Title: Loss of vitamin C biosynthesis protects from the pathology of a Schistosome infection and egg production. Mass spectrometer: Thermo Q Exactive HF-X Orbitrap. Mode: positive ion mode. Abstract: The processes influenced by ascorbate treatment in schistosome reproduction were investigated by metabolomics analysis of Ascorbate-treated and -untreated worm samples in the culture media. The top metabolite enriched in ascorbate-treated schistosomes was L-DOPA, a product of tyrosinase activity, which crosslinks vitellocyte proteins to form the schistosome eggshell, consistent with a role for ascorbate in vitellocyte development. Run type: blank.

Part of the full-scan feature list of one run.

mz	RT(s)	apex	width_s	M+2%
80.049	458	1.2e6	15	-
375.064	458	6.9e5	11	-
527.141	458	5.3e5	10	-
543.113	458	5.0e5	8	-
225.410	458	4.9e5	15	-
150.112	458	4.7e5	14	-
358.163	458	4.6e5	12	-
225.053	458	3.9e5	9	-
337.096	458	2.3e5	17	-
113.071	458	2.1e5	14	-
381.078	458	2.0e5	10	-
147.064	459	9.4e5	11	-
315.126	459	8.0e5	8	-
147.089	459	7.7e5	11	-
149.023	459	5.3e5	17	-
82.065	459	5.0e5	14	-
146.081	459	4.2e5	25	-
233.112	459	3.6e5	19	-
107.060	459	2.2e5	28	-
148.559	459	2.2e5	16	-
77.827	459	1.7e5	20	-
147.087	460	1.1e6	11	-
147.067	460	1.1e6	10	-
130.054	460	1.1e6	7	-
151.047	460	8.0e5	12	-
147.091	460	7.4e5	15	-
85.028	460	7.0e5	10	-
130.040	460	6.3e5	9	-
131.046	460	6.1e5	11	-
162.076	460	5.8e5	33	-
225.412	460	5.5e5	16	-
269.110	460	5.0e5	7	-
146.607	460	4.7e5	10	-
130.062	460	4.5e5	8	-
337.108	460	4.2e5	8	-
130.038	460	4.0e5	11	-
147.547	460	4.0e5	10	-
356.144	460	3.7e5	28	-
83.061	460	3.2e5	7	-
145.615	460	2.4e5	15	-
